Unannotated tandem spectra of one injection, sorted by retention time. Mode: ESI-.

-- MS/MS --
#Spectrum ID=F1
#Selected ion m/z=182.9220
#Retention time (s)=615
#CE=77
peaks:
'83.0253','100'
'182.9216','16'
'114.9202','14'
'113.4157','5'
'102.7888','5'
'96.6935','4'

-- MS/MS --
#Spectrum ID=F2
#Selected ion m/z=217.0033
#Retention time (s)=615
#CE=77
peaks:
'59.0139','100'
'174.9927','41'
'116.9349','24'
'217.0018','15'

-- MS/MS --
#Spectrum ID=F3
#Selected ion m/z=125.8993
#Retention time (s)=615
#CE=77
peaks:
'125.9001','100'
'81.5232','1'
'76.6822','1'
'66.3783','1'

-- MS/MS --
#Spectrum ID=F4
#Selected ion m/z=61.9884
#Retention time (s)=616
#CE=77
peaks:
'61.9885','100'
'45.9935','6'

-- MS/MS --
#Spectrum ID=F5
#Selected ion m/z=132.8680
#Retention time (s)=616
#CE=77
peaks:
'132.8681','100'

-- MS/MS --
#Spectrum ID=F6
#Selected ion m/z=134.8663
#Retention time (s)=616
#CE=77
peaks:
'134.8656','100'
'134.8937','2'
'134.9065','1'

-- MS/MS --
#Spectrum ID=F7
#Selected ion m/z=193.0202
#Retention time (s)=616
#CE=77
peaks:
'61.9885','100'
'108.0427','13'
'77.0288','4'
'45.9936','3'

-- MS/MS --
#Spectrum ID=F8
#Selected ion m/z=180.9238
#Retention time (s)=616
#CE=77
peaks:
'83.0252','100'
'180.9240','19'
'112.9229','12'
'41.0146','9'
'96.8667','4'

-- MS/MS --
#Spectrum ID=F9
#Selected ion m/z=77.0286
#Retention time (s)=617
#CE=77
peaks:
'77.0287','100'
'62.7602','9'
'59.3922','9'

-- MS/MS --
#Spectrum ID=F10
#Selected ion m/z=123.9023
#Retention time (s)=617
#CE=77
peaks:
'123.9023','100'
'94.0302','1'
'57.9569','1'

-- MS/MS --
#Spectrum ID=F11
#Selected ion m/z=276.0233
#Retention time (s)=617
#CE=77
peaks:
'171.0094','100'
'168.9932','60'
'229.0149','46'
'196.9980','38'
'112.9569','34'
'185.0244','29'
'89.0499','25'
'85.9622','22'
'144.1365','21'
'71.0600','21'

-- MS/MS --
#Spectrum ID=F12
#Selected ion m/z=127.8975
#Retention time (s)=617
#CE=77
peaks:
'127.8975','100'
'51.6667','7'
'60.9262','6'
'43.8687','6'

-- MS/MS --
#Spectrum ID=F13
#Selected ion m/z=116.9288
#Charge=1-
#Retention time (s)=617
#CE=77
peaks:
'116.9287','100'
'99.9260','38'
'53.0391','5'
'69.8989','4'

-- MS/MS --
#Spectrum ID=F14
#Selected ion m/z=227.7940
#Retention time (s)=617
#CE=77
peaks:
'127.8978','100'
'125.9002','99'
'227.7930','19'
'51.9786','15'

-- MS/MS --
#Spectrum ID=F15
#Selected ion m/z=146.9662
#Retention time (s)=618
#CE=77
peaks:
'61.9885','100'
'45.9936','4'

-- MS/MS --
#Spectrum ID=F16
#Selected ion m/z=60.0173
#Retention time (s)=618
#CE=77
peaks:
'60.0173','100'

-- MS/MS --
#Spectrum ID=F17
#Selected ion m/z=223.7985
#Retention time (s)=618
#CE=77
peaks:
'125.9000','100'
'123.9023','99'
'223.7989','26'
'134.8660','4'
'174.0518','2'

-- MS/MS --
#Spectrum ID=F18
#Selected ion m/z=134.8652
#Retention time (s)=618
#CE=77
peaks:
'134.8656','100'
'111.9438','1'

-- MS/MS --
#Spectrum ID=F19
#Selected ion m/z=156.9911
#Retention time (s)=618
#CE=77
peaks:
'59.0139','100'
'112.9228','9'
'46.9568','5'

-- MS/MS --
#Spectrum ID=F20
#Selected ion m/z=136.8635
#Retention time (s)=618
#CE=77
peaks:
'136.8631','100'
'47.9033','2'

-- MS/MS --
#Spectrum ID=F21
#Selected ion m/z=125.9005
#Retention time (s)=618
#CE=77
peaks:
'125.9001','100'
'66.3140','1'
'64.1856','1'

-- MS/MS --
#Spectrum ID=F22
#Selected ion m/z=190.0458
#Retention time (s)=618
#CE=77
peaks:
'108.0425','100'
'77.0288','32'
'160.8364','8'
'117.0026','7'

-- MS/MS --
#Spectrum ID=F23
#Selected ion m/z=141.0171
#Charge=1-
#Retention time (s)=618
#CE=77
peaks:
'59.0140','100'

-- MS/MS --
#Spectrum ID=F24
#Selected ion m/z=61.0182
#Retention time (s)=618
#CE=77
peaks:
'61.0182','100'

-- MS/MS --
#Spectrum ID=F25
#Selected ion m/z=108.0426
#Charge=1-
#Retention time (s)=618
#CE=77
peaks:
'77.0286','100'
'108.0426','46'

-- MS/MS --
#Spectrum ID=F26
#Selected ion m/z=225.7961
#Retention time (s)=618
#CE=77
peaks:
'125.9000','100'
'123.9025','28'
'127.8975','24'
'225.7964','20'
'89.1039','3'

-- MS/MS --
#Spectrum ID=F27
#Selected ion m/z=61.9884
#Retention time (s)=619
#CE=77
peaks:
'61.9885','100'
'45.9935','7'

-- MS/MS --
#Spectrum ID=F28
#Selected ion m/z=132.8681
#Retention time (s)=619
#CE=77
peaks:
'132.8681','100'
'109.0770','1'
'40.0660','1'

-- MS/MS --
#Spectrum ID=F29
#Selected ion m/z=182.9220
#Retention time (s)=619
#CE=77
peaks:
'83.0252','100'
'182.9221','17'
'114.9208','8'
'129.0086','5'
'42.0054','5'

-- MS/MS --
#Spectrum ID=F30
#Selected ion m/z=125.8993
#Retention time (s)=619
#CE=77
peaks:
'125.9000','100'
'58.0618','1'
'42.0012','1'

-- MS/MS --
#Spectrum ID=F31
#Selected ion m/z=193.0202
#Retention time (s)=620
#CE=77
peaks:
'61.9885','100'
'108.0426','9'
'45.9936','5'
'111.0734','4'

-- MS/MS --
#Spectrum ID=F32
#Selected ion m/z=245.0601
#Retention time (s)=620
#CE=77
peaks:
'160.0826','100'
'61.9886','55'
'143.0563','13'
'95.3560','12'
'67.6979','12'

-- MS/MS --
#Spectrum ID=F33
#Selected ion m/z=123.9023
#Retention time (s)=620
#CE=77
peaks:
'123.9023','100'
'94.0297','1'

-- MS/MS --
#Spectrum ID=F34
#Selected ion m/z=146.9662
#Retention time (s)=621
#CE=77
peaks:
'61.9885','100'
'45.9935','4'

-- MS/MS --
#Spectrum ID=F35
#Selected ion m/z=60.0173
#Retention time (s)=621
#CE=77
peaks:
'60.0173','100'

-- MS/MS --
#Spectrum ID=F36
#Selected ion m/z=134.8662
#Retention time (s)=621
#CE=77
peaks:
'134.8657','100'
'134.8926','3'
'134.9071','1'

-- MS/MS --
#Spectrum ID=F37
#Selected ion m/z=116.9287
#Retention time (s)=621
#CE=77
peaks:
'116.9287','100'
'99.9260','35'
'65.1501','6'
'52.5950','5'
'89.6679','5'
'42.0380','5'
'61.6837','5'

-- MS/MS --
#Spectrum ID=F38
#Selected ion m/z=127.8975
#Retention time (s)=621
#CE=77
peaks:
'127.8977','100'
'46.0017','8'
'41.0064','7'

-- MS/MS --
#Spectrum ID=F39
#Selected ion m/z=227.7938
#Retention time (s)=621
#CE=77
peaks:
'127.8977','100'
'125.8999','88'
'98.0271','19'
'57.0840','17'

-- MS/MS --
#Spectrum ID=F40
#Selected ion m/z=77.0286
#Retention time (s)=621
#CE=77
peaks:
'77.0287','100'
'58.2062','20'
'66.2153','18'
'67.3608','17'
'73.8860','15'

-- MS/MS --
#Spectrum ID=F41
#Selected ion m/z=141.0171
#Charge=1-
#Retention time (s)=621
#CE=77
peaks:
'59.0140','100'

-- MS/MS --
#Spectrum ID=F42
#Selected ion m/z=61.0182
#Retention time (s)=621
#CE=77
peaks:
'61.0182','100'

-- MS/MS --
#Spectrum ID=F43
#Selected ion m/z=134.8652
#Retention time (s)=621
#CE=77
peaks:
'134.8657','100'
'134.8931','3'
'134.8387','1'

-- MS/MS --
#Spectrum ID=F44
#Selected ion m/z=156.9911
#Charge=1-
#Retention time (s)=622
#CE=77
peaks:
'59.0140','100'
'112.9230','12'
'55.7548','7'
'109.6301','7'
'103.6412','6'
'48.8711','6'
'66.6316','6'

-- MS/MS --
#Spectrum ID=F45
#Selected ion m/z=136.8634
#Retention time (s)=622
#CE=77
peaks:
'136.8630','100'
'94.9803','2'

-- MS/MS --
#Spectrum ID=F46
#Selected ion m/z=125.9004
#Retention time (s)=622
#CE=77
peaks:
'125.9001','100'
'92.2149','2'
'66.2223','1'

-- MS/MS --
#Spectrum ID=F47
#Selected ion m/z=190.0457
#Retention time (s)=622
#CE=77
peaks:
'108.0431','100'
'77.0287','25'
'84.9458','17'
'132.0238','16'

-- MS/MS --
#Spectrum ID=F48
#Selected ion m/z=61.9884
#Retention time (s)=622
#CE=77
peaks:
'61.9885','100'
'45.9935','7'

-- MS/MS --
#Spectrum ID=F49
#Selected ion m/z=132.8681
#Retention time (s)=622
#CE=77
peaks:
'132.8681','100'
'132.8337','1'

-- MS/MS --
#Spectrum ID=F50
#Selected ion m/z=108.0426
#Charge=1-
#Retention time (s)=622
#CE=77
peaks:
'77.0286','100'
'108.0426','50'
'41.3550','3'
'75.2165','3'
'75.1178','2'
'73.8166','2'

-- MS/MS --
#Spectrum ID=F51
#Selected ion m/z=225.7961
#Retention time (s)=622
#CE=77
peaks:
'125.9001','100'
'123.9024','25'
'127.8975','24'
'225.7962','19'
'63.9926','3'
'182.8576','3'

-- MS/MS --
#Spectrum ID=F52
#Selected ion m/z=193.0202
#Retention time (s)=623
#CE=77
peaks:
'61.9885','100'
'108.0428','12'
'61.7923','8'
'94.7087','8'
'62.7572','8'
'93.0635','7'
'106.6863','7'

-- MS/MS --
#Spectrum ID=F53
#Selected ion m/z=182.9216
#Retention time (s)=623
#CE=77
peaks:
'83.0252','100'
'182.9213','17'
'114.9206','12'
'68.0018','7'
'116.8618','6'
'128.1055','6'

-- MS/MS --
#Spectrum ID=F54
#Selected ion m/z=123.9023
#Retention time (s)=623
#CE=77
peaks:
'123.9023','100'
'94.0304','1'
'60.2900','1'
'71.6646','1'

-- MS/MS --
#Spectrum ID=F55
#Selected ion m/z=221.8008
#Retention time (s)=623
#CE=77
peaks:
'123.9023','100'
'221.8007','12'
'176.0603','2'

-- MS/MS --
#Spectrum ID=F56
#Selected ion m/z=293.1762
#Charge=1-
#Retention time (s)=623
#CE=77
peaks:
'221.1546','100'
'220.1470','67'
'236.1054','62'
'192.1176','11'

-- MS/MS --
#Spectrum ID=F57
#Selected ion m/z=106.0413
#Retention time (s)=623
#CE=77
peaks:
'41.0147','100'
'106.0416','78'
'65.0147','41'
'43.0877','29'
'78.2697','28'
'51.8126','25'
'45.5585','25'
'40.3715','24'
'83.2079','24'
'57.4749','23'

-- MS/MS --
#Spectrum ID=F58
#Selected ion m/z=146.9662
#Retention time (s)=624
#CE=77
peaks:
'61.9885','100'
'45.9935','3'

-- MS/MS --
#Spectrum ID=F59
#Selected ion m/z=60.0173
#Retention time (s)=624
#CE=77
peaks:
'60.0173','100'

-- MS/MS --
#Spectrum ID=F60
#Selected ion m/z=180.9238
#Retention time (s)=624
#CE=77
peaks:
'83.0252','100'
'180.9237','18'
'41.0146','10'
'112.9232','9'

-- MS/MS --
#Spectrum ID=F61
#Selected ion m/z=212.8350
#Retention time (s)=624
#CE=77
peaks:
'114.9364','100'
'123.9025','26'
'128.8772','12'
'48.0291','11'
'79.0698','10'
'113.9378','10'

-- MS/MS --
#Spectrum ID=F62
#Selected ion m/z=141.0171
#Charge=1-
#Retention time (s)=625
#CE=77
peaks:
'59.0139','100'

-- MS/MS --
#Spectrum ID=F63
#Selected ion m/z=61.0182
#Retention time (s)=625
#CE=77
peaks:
'61.0182','100'
'50.9235','1'

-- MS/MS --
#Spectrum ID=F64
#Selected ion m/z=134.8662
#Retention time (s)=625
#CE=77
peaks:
'134.8656','100'
'134.8926','3'

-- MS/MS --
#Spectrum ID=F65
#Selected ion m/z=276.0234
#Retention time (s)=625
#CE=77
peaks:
'168.9940','100'
'171.0098','83'
'185.0256','63'
'111.9495','54'
'229.0152','50'
'98.0631','47'
'197.0002','40'
'67.9763','30'

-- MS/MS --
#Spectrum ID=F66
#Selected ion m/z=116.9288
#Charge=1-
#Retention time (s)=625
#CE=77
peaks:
'116.9286','100'
'99.9261','38'
'93.3910','5'
'51.6829','5'
'71.1353','5'
'85.5530','5'
'65.2505','4'

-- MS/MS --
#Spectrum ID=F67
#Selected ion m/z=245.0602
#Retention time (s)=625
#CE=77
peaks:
'160.0826','100'
'61.9885','66'
'91.1483','23'
'56.3759','22'
'233.0436','21'
'82.6415','21'

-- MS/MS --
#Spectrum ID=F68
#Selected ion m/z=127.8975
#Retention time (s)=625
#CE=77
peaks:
'127.8974','100'
'65.6744','7'
'57.7151','6'

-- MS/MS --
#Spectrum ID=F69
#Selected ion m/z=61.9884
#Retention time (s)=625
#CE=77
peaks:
'61.9885','100'
'45.9936','7'

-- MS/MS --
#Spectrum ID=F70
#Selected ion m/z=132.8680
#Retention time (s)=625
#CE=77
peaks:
'132.8681','100'
'61.9796','1'
'40.0344','1'
'66.0428','1'

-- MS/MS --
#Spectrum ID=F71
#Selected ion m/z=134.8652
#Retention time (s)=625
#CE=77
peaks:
'134.8656','100'
'134.8929','3'
'134.9075','1'

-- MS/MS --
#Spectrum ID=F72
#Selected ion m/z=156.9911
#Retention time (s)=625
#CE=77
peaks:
'59.0140','100'
'112.9234','12'
'88.1228','6'
'153.0903','5'

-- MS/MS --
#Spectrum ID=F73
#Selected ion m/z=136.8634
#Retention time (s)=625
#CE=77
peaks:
'136.8631','100'
'94.9805','2'

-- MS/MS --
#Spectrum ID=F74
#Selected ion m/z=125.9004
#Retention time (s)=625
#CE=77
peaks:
'125.9000','100'
'95.8983','1'
'109.9620','1'
'53.0474','1'

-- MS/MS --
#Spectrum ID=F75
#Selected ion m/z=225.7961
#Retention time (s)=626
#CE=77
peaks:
'125.9000','100'
'127.8976','25'
'123.9025','24'
'225.7964','19'

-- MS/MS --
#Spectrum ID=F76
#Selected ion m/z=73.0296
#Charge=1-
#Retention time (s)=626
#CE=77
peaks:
'73.0296','100'

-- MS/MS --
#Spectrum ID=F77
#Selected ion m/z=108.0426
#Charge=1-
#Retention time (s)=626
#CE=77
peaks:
'77.0287','100'
'108.0428','44'
'100.5298','7'
'106.3145','6'
'106.1524','5'
'93.1099','5'

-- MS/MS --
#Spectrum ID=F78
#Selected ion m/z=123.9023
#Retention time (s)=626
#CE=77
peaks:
'123.9023','100'
'94.0303','1'
'61.8855','1'
'85.9365','1'

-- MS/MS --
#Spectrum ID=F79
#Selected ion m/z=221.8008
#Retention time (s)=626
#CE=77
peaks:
'123.9023','100'
'221.8008','10'
'132.8684','2'

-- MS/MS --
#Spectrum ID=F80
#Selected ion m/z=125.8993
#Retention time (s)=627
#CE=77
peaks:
'125.9001','100'
'56.9910','1'
'74.0012','1'
'82.9082','1'

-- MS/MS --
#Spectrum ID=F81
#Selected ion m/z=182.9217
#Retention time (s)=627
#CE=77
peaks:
'83.0253','100'
'182.9218','16'
'86.1952','7'
'149.7648','7'
'139.3882','7'
'59.3648','6'

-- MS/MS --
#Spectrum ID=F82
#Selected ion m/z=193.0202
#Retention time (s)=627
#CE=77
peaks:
'61.9885','100'
'117.4168','17'
'104.0944','16'
'114.5812','15'
'81.5876','15'
'44.3694','14'
'159.7800','13'
'48.3015','13'

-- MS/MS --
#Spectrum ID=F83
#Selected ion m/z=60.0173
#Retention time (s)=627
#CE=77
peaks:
'60.0173','100'

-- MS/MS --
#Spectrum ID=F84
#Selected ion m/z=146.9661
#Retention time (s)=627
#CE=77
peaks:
'61.9885','100'
'45.9936','5'

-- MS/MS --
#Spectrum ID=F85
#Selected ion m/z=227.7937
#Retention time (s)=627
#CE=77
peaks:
'125.8999','100'
'127.8977','82'
'227.7951','28'
'66.9239','20'

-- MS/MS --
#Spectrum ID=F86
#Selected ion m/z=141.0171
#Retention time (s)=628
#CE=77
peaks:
'59.0140','100'

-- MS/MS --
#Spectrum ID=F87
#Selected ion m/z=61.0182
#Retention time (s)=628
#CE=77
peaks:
'61.0182','100'

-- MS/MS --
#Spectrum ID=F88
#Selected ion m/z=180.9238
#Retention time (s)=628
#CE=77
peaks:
'83.0253','100'
'180.9244','23'
'41.0146','15'
'65.7172','7'

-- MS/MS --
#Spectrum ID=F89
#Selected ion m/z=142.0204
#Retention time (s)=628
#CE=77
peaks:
'59.0139','100'
'60.0172','99'
'44.3200','9'
'42.0937','9'
'44.2752','8'
'45.3087','8'
'45.8157','8'
'42.9294','8'

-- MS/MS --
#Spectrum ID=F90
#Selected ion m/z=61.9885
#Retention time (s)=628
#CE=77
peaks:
'61.9885','100'
'45.9936','6'

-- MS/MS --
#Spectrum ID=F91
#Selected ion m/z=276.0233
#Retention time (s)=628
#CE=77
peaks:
'171.0092','100'
'168.9938','99'
'229.0153','55'
'185.0255','50'
'196.9989','40'
'111.9492','30'
'110.9478','27'
'98.0630','26'
'80.0409','23'

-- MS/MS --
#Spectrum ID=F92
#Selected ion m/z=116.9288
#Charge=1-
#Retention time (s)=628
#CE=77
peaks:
'116.9287','100'
'99.9262','28'
'71.4106','3'
'53.9616','3'
'68.2847','3'
'40.5971','3'
'77.7384','3'

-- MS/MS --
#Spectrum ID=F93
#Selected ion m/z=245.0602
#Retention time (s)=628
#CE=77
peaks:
'160.0831','100'
'61.9886','68'
'59.0140','29'
'210.8448','19'

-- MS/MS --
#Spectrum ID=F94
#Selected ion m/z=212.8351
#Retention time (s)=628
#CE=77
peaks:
'114.9369','100'
'123.9025','33'
'212.8366','16'
'159.3488','12'

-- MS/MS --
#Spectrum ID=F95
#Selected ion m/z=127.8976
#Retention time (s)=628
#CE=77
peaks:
'127.8975','100'
'94.7863','7'

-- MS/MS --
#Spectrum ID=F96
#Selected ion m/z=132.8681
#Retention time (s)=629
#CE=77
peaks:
'132.8681','100'

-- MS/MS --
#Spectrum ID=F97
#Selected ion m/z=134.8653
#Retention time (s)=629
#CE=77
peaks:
'134.8656','100'
'99.9260','1'
'82.8845','1'
'66.9349','1'

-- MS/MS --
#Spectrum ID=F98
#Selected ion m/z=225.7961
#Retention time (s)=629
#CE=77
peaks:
'125.8999','100'
'123.9021','26'
'127.8974','18'
'225.7962','14'

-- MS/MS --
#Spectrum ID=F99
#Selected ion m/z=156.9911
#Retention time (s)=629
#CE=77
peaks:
'59.0140','100'
'112.9229','9'

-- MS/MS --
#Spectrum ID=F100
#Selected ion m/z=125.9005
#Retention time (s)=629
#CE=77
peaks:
'125.9001','100'
'84.6236','1'
'44.8302','1'
'50.2892','1'
'47.2887','1'
'52.6713','1'

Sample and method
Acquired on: Thermo Orbitrap Exploris 240
Run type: pooled QC
This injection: material: Bacterial cells
Dataset: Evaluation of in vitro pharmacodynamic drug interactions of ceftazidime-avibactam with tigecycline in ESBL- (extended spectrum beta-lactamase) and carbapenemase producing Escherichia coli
